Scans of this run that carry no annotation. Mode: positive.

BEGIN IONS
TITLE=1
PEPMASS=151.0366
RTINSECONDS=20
105.0041 100
86.9919 69
100.0257 62
123.0158 49
118.0365 47
128.0193 42
146.0294 35
87.9964 12
96.9887 10
82.0106 9
124.0165 6
87.0513 5
134.0590 5
119.0347 5
134.0994 4
118.0155 4
136.9518 4
112.0047 4
END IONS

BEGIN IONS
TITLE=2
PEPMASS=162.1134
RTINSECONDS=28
162.1152 100
105.0032 37
85.0277 30
102.0943 26
103.0371 26
121.0483 12
83.0500 11
86.9943 10
116.9693 10
86.0220 9
138.9691 9
91.9471 9
83.9988 6
END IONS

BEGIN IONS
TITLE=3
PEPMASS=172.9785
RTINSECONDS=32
84.9601 100
102.9712 25
90.9486 25
108.9568 21
146.9630 17
85.9462 12
154.9468 11
74.9511 9
81.0695 8
110.0362 8
97.9688 8
120.0293 8
128.9483 7
114.9712 7
148.9577 7
86.9913 7
101.9525 7
140.9830 7
END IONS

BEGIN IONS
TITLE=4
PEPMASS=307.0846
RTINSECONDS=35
84.0447 100
85.0418 26
76.0194 16
177.0353 14
222.9810 11
153.0747 10
218.0172 10
162.0243 9
287.2355 9
142.0311 9
190.9597 9
164.0205 9
216.9566 8
199.0811 8
289.0573 8
113.0166 8
236.0236 8
116.0362 8
END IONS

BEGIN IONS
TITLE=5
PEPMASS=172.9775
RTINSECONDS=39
84.9600 100
123.0217 21
120.9769 20
104.0106 18
150.0043 18
138.9981 14
155.0024 13
103.9552 12
119.0381 12
154.9637 12
136.9297 11
74.9529 11
105.0701 11
136.9506 10
130.9730 10
137.9610 9
114.9712 8
123.9522 8
END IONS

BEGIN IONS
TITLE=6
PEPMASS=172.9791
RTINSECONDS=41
84.9598 100
102.9712 17
114.9688 15
125.9630 13
125.9827 13
113.9695 11
167.9771 11
141.9571 10
115.0545 10
133.9266 9
126.9284 9
119.9525 8
105.9334 8
164.0238 7
115.9804 5
148.9721 5
90.9041 4
90.8734 4
END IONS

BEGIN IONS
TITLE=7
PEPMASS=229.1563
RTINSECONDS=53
229.1579 100
90.9452 42
142.0878 37
136.9538 24
108.9532 17
158.9953 16
89.9437 13
163.9324 12
170.9361 11
114.9716 11
118.9492 11
128.0626 11
169.0063 10
138.0556 10
206.9084 10
113.9639 10
131.9738 10
135.9435 10
END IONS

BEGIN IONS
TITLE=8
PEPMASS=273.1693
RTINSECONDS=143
273.1660 100
111.0416 20
123.0847 19
123.1204 19
81.0690 18
109.0649 16
105.0733 16
167.1040 16
119.0496 12
77.0392 12
148.0802 12
85.0293 12
91.0554 12
93.0687 11
135.0780 11
97.0102 11
191.1415 11
171.0107 10
END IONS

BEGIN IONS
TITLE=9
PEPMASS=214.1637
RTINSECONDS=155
79.0218 100
91.0571 16
191.1512 15
77.0065 15
95.0137 12
155.1263 11
97.0306 10
81.0190 10
85.0464 10
75.0267 10
77.0410 9
107.0887 9
117.0720 8
93.0363 8
166.9899 8
180.0652 8
95.0838 8
99.0633 8
END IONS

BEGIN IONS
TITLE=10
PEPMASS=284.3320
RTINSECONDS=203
284.3326 100
81.0665 14
158.0217 11
136.0585 9
172.9549 9
241.1642 9
159.1180 8
190.9632 8
85.1010 8
250.1785 7
84.0812 7
153.0926 6
222.0625 6
79.0559 6
135.9093 6
119.0594 5
160.0025 5
261.0805 5
END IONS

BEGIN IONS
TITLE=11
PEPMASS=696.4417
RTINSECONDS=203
184.0741 100
86.0965 29
125.0006 25
185.0773 6
98.9845 3
104.1060 2
186.0788 2
646.4077 1
95.0863 1
109.1046 1
END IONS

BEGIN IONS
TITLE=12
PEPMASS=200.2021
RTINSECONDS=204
200.2040 100
84.0825 19
91.0481 9
114.0906 8
85.0661 8
182.2083 7
END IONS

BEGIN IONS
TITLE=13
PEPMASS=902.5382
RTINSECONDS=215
184.0741 100
86.0965 16
125.0002 10
185.0773 6
104.1061 2
186.0789 2
902.5353 1
79.0535 1
98.9847 1
END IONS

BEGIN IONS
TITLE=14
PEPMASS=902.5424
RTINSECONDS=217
184.0744 100
86.0967 16
124.9999 11
185.0782 5
104.1075 2
98.9842 1
END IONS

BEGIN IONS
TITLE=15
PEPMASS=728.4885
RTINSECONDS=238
184.0749 100
86.0965 24
125.0005 21
185.0776 4
728.4881 4
104.1075 2
143.0117 1
95.0870 1
98.9831 1
END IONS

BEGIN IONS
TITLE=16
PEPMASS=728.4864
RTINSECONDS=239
184.0752 100
86.0967 23
125.0010 19
185.0778 5
728.4882 3
104.1080 2
143.0102 1
END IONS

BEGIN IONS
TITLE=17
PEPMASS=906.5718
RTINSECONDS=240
184.0751 100
86.0968 18
125.0008 13
185.0790 7
104.1076 2
87.0994 2
143.0113 1
186.0790 1
END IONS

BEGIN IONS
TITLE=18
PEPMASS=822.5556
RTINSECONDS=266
184.0738 100
86.0964 25
125.0000 17
185.0766 5
104.1072 2
95.0858 2
87.0997 2
93.0707 2
81.0698 2
98.9837 2
186.0806 2
79.0533 1
117.0690 1
91.0554 1
131.0845 1
END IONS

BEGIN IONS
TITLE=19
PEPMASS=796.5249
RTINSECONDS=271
184.0747 100
86.0967 23
125.0005 18
185.0780 9
186.0795 5
95.0858 3
91.0548 3
81.0694 3
93.0700 2
87.0993 2
79.0545 2
653.5511 2
104.1063 2
131.0881 1
117.0693 1
651.5336 1
85.1020 1
109.1014 1
END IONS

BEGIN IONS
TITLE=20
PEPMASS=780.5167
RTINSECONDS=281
184.0743 100
86.0965 25
125.0007 18
185.0775 4
79.0548 3
81.0700 3
95.0863 3
91.0541 2
93.0697 2
104.1076 2
143.0109 2
119.0868 2
117.0708 2
131.0868 2
98.9861 2
83.0852 1
END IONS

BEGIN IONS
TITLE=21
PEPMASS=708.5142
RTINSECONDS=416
439.2040 100
495.2670 95
327.0795 77
383.1405 75
551.3333 53
607.3936 46
184.0746 45
251.0481 34
440.2056 33
384.1486 30
663.4531 29
496.2726 27
124.9993 25
147.1164 20
608.3919 20
328.0800 15
552.3353 15
86.0959 14
END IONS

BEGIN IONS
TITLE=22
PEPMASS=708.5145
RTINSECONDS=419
495.2697 100
327.0801 98
383.1428 92
439.2051 79
607.3943 54
551.3287 53
496.2726 35
251.0493 32
663.4555 29
440.2107 29
608.4025 22
384.1461 19
664.4605 17
184.0764 17
328.0847 16
552.3354 15
147.1195 13
708.5175 10
END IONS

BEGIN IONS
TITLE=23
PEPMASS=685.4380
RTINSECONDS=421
685.4379 100
496.2727 11
440.2042 8
384.1521 7
328.0824 7
439.2023 5
327.0774 5
184.0765 4
609.3998 4
610.3988 4
286.1774 4
552.3322 3
383.1373 3
125.0026 3
308.1111 3
607.3964 3
251.0408 3
148.1194 2
END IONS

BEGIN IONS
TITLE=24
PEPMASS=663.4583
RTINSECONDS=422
327.0781 100
439.2086 96
383.1416 78
495.2665 68
551.3231 34
251.0482 30
328.0783 22
607.3859 21
147.1166 17
496.2677 17
384.1490 14
264.2723 11
252.0443 11
184.0708 11
307.1079 11
440.2097 11
262.2569 8
91.0537 6
END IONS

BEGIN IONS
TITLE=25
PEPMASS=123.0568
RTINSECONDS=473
123.0559 100
80.0498 64
96.0350 22
95.0517 14
103.0142 10
99.8633 7
END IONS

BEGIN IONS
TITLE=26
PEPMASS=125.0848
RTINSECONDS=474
83.0614 100
84.0640 65
125.0871 59
101.9510 40
107.0580 31
END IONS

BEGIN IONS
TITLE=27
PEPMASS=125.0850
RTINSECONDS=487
83.0585 100
125.0829 77
84.0488 33
81.0530 21
END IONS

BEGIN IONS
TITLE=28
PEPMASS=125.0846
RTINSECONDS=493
125.0863 100
84.0433 51
84.0570 33
107.0604 33
83.0572 18
110.0795 17
END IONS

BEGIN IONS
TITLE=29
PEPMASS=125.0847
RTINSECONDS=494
83.0606 100
125.0887 94
84.0604 39
93.9773 12
END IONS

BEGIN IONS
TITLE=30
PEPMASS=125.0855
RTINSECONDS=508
83.0615 100
125.0858 80
96.0729 21
84.0450 16
84.1191 9
END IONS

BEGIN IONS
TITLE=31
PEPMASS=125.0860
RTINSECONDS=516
83.0619 100
125.0850 61
107.0608 41
END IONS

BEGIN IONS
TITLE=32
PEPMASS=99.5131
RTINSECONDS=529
97.0092 100
98.0103 17
88.0016 15
97.0502 5
END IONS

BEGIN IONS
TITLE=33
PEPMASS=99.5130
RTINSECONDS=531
97.0104 100
88.0058 31
92.9486 27
74.9372 10
98.0098 9
97.1355 8
89.0033 6
76.9339 5
84.9434 4
END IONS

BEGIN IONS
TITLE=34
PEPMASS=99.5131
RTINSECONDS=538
97.0110 100
96.0097 30
87.0070 12
93.0032 11
88.0083 10
98.0087 10
94.0080 9
84.9483 7
92.9475 6
74.9368 5
75.9467 3
END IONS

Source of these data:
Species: Mus musculus
Mass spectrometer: maXis
Preparation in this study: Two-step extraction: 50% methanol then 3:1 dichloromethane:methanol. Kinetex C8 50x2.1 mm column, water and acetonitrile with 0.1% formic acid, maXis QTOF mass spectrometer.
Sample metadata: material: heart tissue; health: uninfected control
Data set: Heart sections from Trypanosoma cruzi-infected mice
